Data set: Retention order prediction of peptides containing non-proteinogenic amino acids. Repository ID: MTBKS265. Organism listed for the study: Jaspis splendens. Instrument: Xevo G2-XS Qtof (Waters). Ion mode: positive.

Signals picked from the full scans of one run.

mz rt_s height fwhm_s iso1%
288.917 46 6.1e2 1 -
909.843 46 2.4e2 1 -
885.826 46 5.2e2 1 -
850.831 46 3.4e2 1 -
1000.805 46 3.0e2 1 -
1054.806 46 2.5e2 1 -
796.850 46 2.5e2 1 -
1066.790 46 4.9e2 1 53
1044.792 46 4.0e2 0 -
1077.795 46 3.3e2 1 -
546.902 46 3.3e2 1 -
919.833 46 5.8e2 0 -
987.310 46 2.7e2 1 -
1032.800 46 2.7e2 1 -
862.839 46 6.1e2 1 -
817.832 46 4.2e2 1 -
726.862 46 4.2e2 1 -
1224.779 46 3.6e2 1 76
1180.782 46 3.1e2 1 -
114.991 46 3.0e2 1 -
1157.776 46 2.9e2 1 -
1191.767 46 2.8e2 1 -
1338.731 46 2.7e2 2 -
1292.739 46 4.9e2 1 -
818.853 46 3.2e2 1 -
1236.772 46 2.7e2 2 -
1123.804 46 2.5e2 1 -
793.853 46 4.3e2 1 -
772.858 46 3.4e2 1 -
1202.790 46 3.4e2 1 -
801.847 46 2.9e2 1 -
930.814 47 6.1e2 1 -
986.818 47 4.8e2 1 -
1371.729 47 3.4e2 1 -
228.953 47 4.5e2 1 -
1259.756 47 3.6e2 1 -
930.320 47 3.0e2 1 -
1134.284 47 2.9e2 1 136
750.860 47 2.5e2 1 -
1209.768 47 3.4e2 1 -
1428.728 47 3.2e2 2 -
1338.236 47 3.0e2 2 -
1293.733 47 2.8e2 1 -
1213.764 47 2.5e2 1 -
1315.754 47 2.5e2 1 -
963.804 47 6.1e2 2 61
1270.763 47 4.7e2 2 -
1224.755 47 3.4e2 2 -
1304.255 47 3.0e2 1 -
1202.283 47 3.0e2 1 -
1054.780 47 2.3e2 1 -
567.891 47 5.5e2 1 -
873.331 47 4.8e2 1 -
1099.785 47 4.5e2 1 -
1303.741 47 4.5e2 2 -
998.315 47 3.3e2 1 -
704.865 47 3.3e2 2 -
243.929 47 3.0e2 1 -
273.947 47 3.0e2 1 -
1236.257 47 2.7e2 1 -
1586.717 47 2.4e2 1 -
861.848 47 5.4e2 1 -
258.897 47 4.4e2 2 -
1009.808 47 4.2e2 2 -
982.780 47 3.9e2 1 -
1152.782 47 3.7e2 1 -
1356.747 47 3.6e2 1 -
1066.295 47 3.3e2 1 -
1371.761 47 2.6e2 1 -
922.812 47 4.4e2 1 -
1043.807 47 4.1e2 3 -
1243.723 47 3.8e2 1 -
1406.736 47 3.1e2 2 -
1315.257 47 2.8e2 1 -
1202.759 47 2.4e2 1 -
880.821 47 6.0e2 2 -
1348.754 47 6.0e2 1 -
839.341 47 5.0e2 2 -
1586.687 47 4.8e2 2 -
1424.711 47 4.7e2 1 -
1084.773 47 4.5e2 1 -
915.312 47 3.9e2 1 -
1194.748 47 3.3e2 1 -
1141.773 47 2.5e2 1 -
122.923 47 2.3e2 1 -
228.957 48 5.2e2 1 -
736.860 48 5.2e2 1 -
1220.769 48 4.3e2 2 -
1247.091 48 3.6e2 1 -
159.970 48 3.3e2 1 -
1153.285 48 2.3e2 1 -
499.910 48 4.0e2 2 -
997.784 48 3.8e2 2 -
805.339 48 3.4e2 1 -
1330.722 48 3.4e2 1 -
1077.277 48 3.1e2 1 -
778.832 48 3.1e2 1 -
1229.453 48 2.7e2 1 -
1244.753 48 2.4e2 1 -
1269.785 48 6.0e2 1 -
786.823 48 5.7e2 2 -
873.350 48 4.5e2 1 -
1247.770 48 4.4e2 2 -
499.901 48 4.3e2 3 -
1274.748 48 3.7e2 1 -
880.802 48 3.6e2 1 -
1077.804 48 3.6e2 1 -
990.793 48 3.5e2 1 -
1390.728 48 3.3e2 1 -
1349.253 48 3.2e2 1 -
1145.283 48 6.1e2 1 -
1288.752 48 6.1e2 1 -
1043.305 48 5.4e2 2 -
846.837 48 4.9e2 2 -
1186.773 48 4.8e2 1 -
964.829 48 4.3e2 1 -
1484.720 48 4.2e2 1 -
1281.270 48 4.0e2 2 -
1254.775 48 3.2e2 1 -
175.119 48 2.8e2 1 -
219.082 48 2.6e2 1 -
1456.730 48 2.6e2 1 -
1315.224 48 2.3e2 2 -
1254.750 48 6.0e2 2 -
812.832 48 5.9e2 1 -
1365.413 48 4.2e2 1 -
1439.736 48 2.6e2 1 -
1297.430 48 2.4e2 1 -
1118.773 48 6.1e2 2 -
1077.303 48 6.1e2 1 -
914.819 48 5.6e2 1 -
907.334 48 5.1e2 1 -
1518.713 48 3.5e2 1 -
1365.714 48 2.6e2 1 -
1167.773 48 2.4e2 1 -
1084.789 48 5.3e2 1 -
941.320 48 5.1e2 2 -
736.850 48 5.1e2 1 -
1179.271 48 4.9e2 1 -
1050.794 48 4.4e2 1 -
1292.062 48 3.5e2 1 -
105.110 48 3.5e2 1 -
771.349 48 3.1e2 1 -
1722.677 48 2.7e2 2 -
1383.243 48 2.7e2 1 -
771.841 48 5.6e2 2 -
1111.290 48 5.0e2 1 -
1077.291 49 4.9e2 0 -
431.936 49 4.5e2 1 -
846.824 49 3.2e2 1 -
1286.261 49 2.6e2 1 -
1111.764 49 2.5e2 1 -
946.321 49 5.0e2 1 -
612.880 49 3.6e2 1 -
1150.278 49 2.9e2 1 -
544.893 49 2.6e2 1 -
1348.762 49 2.6e2 1 -
810.364 49 2.4e2 1 -
980.311 49 5.7e2 1 -
175.118 49 5.2e2 2 -
997.805 49 2.9e2 1 -
1252.276 49 2.5e2 1 -
1014.330 49 4.2e2 1 -
878.346 49 5.2e2 1 -
1121.816 49 3.4e2 1 -
1053.828 49 3.0e2 1 -
294.934 49 2.5e2 1 -
849.850 49 5.5e2 1 -
1082.804 49 2.5e2 1 -
985.823 49 5.0e2 1 -
321.939 49 4.5e2 1 -
912.334 49 4.4e2 1 -
980.342 49 3.6e2 1 -
441.923 49 5.9e2 1 -
656.920 49 4.1e2 1 -
917.863 49 4.1e2 1 -
724.905 50 3.4e2 0 -
667.942 50 2.6e2 1 -
499.894 50 4.4e2 1 -
306.968 50 3.4e2 1 -
703.855 50 3.4e2 1 -
510.925 50 3.4e2 1 -
185.959 50 5.2e2 1 -
199.994 50 3.5e2 0 -
295.933 50 4.8e2 1 -
160.101 50 2.4e2 1 -
178.015 50 3.2e2 1 -
403.817 50 3.0e2 0 -
434.892 50 5.4e2 1 -
199.997 50 5.3e2 1 -
187.109 50 5.0e2 1 -
345.853 50 3.2e2 1 -
171.982 50 2.8e2 1 -
319.010 50 2.4e2 1 -
227.945 50 5.8e2 1 -
80.949 50 5.5e2 1 -
550.817 50 3.7e2 1 -
490.863 50 3.6e2 1 -
256.819 50 2.8e2 1 -
492.862 51 2.7e2 1 -
